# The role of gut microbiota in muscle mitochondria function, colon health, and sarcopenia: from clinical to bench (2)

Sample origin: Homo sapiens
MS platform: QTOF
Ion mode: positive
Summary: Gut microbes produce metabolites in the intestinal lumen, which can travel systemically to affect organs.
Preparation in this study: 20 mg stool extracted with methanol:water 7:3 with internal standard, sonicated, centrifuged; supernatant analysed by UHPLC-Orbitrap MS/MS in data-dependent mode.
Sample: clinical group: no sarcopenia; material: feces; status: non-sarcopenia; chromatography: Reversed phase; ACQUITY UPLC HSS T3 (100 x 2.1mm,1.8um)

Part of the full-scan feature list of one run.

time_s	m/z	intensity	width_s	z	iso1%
177	239.126	3.8e2	11	-	-
178	269.138	5.3e2	6	-	-
178	243.120	5.2e2	3	-	-
179	245.186	9.5e2	4	-	-
180	376.223	3.9e2	6	-	-
180	262.981	3.1e2	3	-	-
180	99.044	8.6e2	24	-	-
180	85.029	3.0e2	4	-	-
180	107.085	2.8e2	2	-	-
181	137.097	3.5e2	2	-	-
181	281.147	3.5e2	4	-	-
181	86.097	3.6e2	4	-	-
182	264.070	5.6e2	2	-	-
182	113.986	5.6e2	2	-	-
182	283.065	4.7e2	2	-	-
182	207.078	8.6e2	3	-	-
182	95.086	7.8e2	7	-	-
182	269.137	6.6e2	16	-	-
182	282.145	6.3e2	3	-	-
182	111.080	4.3e2	20	-	-
182	307.166	3.8e2	5	-	-
182	366.177	3.0e2	2	-	-
183	223.094	8.2e2	20	-	-
183	402.233	6.3e2	2	-	-
183	407.187	5.9e2	2	-	-
183	309.131	4.6e2	20	-	-
183	269.099	3.9e2	10	-	-
183	86.999	3.6e2	2	-	-
183	311.146	3.3e2	9	-	-
183	77.039	3.1e2	7	-	-
184	281.033	9.2e2	3	-	-
184	383.073	8.6e2	2	-	-
184	135.044	7.1e2	4	-	-
184	251.090	4.7e2	12	-	-
184	262.039	4.4e2	2	-	-
184	243.018	3.9e2	2	-	-
184	295.115	3.3e2	6	-	-
184	403.070	6.0e2	2	-	-
184	107.049	4.6e2	19	-	-
184	153.055	4.0e2	3	-	-
184	229.098	3.7e2	2	-	-
184	297.130	3.5e2	5	-	-
185	158.096	6.8e2	3	-	-
185	168.033	5.8e2	2	-	-
185	79.055	4.9e2	18	-	-
185	187.028	4.1e2	2	-	-
185	111.044	3.6e2	19	-	-
185	284.995	3.3e2	2	-	-
185	279.169	5.8e2	4	-	-
185	539.321	5.5e2	2	-	-
185	201.993	4.8e2	3	-	-
185	271.115	3.1e2	4	-	-
186	239.089	3.6e2	6	-	-
186	149.096	3.3e2	11	-	-
186	139.075	2.7e2	4	-	-
187	227.127	8.7e2	22	-	-
187	130.065	5.2e2	16	-	-
187	85.065	4.0e2	11	-	-
187	91.055	3.7e2	17	-	-
187	181.086	3.0e2	10	-	-
187	135.081	2.9e2	4	-	-
188	160.076	1.1e3	3	-	-
188	207.100	9.6e2	20	-	-
188	470.227	6.4e2	6	-	-
188	171.101	6.1e2	12	-	-
188	107.967	3.3e2	8	-	-
188	293.135	2.4e2	4	-	-
188	195.101	8.0e2	15	-	-
188	237.110	4.8e2	36	-	-
188	233.092	4.6e2	3	-	-
189	113.060	5.4e2	24	-	-
189	253.143	4.8e2	20	-	-
189	53.020	4.8e2	24	-	-
189	289.939	4.2e2	6	-	-
189	338.967	3.5e2	17	-	-
189	155.107	3.4e2	10	-	-
189	307.116	3.3e2	10	-	-
189	272.937	3.3e2	7	-	-
189	313.155	7.4e2	3	-	-
189	211.059	6.1e2	3	-	-
189	232.003	4.1e2	20	-	-
189	125.026	3.9e2	15	-	-
190	72.081	4.5e2	4	-	-
190	379.172	3.3e2	2	-	-
190	244.096	5.6e2	3	-	-
191	274.105	7.6e2	3	-	-
191	86.061	6.6e2	3	-	-
191	97.065	4.5e2	22	-	-
191	137.096	4.2e2	11	-	-
191	309.180	3.2e2	4	-	-
191	277.104	9.0e2	3	-	-
191	342.170	8.1e2	3	-	-
191	302.151	6.0e2	5	-	-
191	169.122	5.9e2	13	-	-
191	123.081	3.5e2	21	-	-
191	295.153	3.2e2	5	-	-
192	488.274	1.1e3	4	-	-
192	183.102	9.1e2	22	-	-
192	185.116	8.5e2	18	-	-
192	215.126	6.2e2	13	-	-
192	144.081	4.4e2	5	-	-
192	85.029	3.1e2	7	-	-
192	109.065	6.7e2	12	-	-
192	107.086	4.3e2	9	-	-
193	249.111	5.3e2	17	-	-
193	262.119	3.8e2	2	-	-
193	191.107	3.7e2	12	-	-
193	340.259	6.1e2	6	-	-
193	281.136	4.7e2	5	-	-
193	285.129	3.3e2	6	-	-
193	311.145	2.6e2	3	-	-
194	446.259	5.0e2	2	-	-
194	226.071	5.0e2	2	-	-
194	191.022	4.2e2	18	-	-
194	283.114	4.0e2	15	-	-
194	415.253	9.0e2	2	-	-
194	1066.538	5.2e2	3	-	-
194	331.165	4.1e2	2	-	-
194	223.131	3.9e2	3	-	-
194	307.115	3.3e2	3	-	-
195	542.288	5.2e2	3	2	73
195	241.144	3.2e2	5	-	-
195	125.096	2.5e2	4	-	-
195	165.091	8.7e2	21	-	-
195	141.006	2.9e2	4	-	-
196	209.117	1.1e3	18	-	-
196	258.206	9.3e2	2	-	-
196	456.248	7.1e2	3	-	-
196	239.127	4.6e2	8	-	-
196	137.060	3.7e2	10	-	-
196	155.107	3.3e2	4	-	-
196	211.133	1.1e3	12	-	-
196	81.070	6.8e2	12	-	-
196	127.075	6.0e2	26	-	-
196	93.070	4.9e2	11	-	-
197	160.076	6.4e2	2	-	-
197	303.120	6.0e2	2	-	-
197	287.146	5.7e2	2	-	-
197	130.159	3.0e2	3	-	-
198	193.973	2.7e2	4	-	-
199	273.136	3.5e2	3	-	-
202	282.133	4.2e2	2	-	-
202	347.123	7.4e2	2	-	-
202	393.150	5.8e2	2	-	-
202	279.170	4.4e2	3	-	-
202	256.190	3.0e2	5	-	-
203	497.235	8.3e2	3	-	-
203	305.160	5.8e2	4	-	-
203	183.101	4.7e2	3	-	-
203	136.922	3.3e2	3	-	-
205	115.075	4.2e2	2	-	-
205	544.765	4.7e2	4	-	-
205	213.043	3.7e2	2	-	-
206	81.034	3.8e2	7	-	-
206	130.159	3.1e2	8	-	-
207	232.154	7.8e2	3	-	-
207	254.137	6.2e2	2	-	-
208	360.129	8.7e2	3	-	-
208	365.083	7.8e2	3	-	-
208	343.101	7.3e2	2	-	-
208	167.070	6.6e2	2	-	-
208	209.080	4.9e2	3	-	-
208	164.144	3.6e2	7	-	-
208	213.112	3.6e2	21	-	-
208	265.108	8.3e2	24	-	-
209	253.143	3.9e2	10	-	-
209	131.930	2.8e2	8	-	-
210	440.253	8.4e2	4	-	-
210	195.102	3.6e2	31	-	-
210	132.102	3.4e2	2	-	-
210	144.081	7.8e2	4	-	-
210	541.260	6.3e2	2	-	-
210	232.003	3.4e2	11	-	-
210	309.131	3.3e2	11	-	-
210	239.089	3.0e2	3	-	-
210	86.061	2.9e2	4	-	-
211	229.143	4.2e2	8	-	-
211	74.932	3.0e2	4	-	-
211	165.090	7.5e2	22	-	-
211	170.117	5.9e2	2	-	-
211	283.114	4.0e2	18	-	-
211	149.096	3.0e2	8	-	-
212	146.060	9.1e2	3	-	-
212	121.102	4.0e2	4	-	-
212	130.159	3.2e2	4	-	-
212	71.953	2.6e2	3	-	-
213	249.110	9.3e2	5	-	-
213	191.107	5.4e2	8	-	-
213	153.091	4.2e2	39	-	-
213	98.962	3.4e2	5	-	-
213	253.146	5.6e2	2	-	-
213	439.185	3.6e2	2	-	-
214	323.159	9.7e2	3	-	-
214	326.217	7.2e2	2	-	-
214	307.115	4.1e2	3	-	-
214	417.202	3.6e2	2	-	-
214	177.948	3.5e2	10	-	-
214	345.143	3.3e2	2	-	-
214	253.105	4.0e2	32	-	-
214	171.101	3.3e2	6	-	-
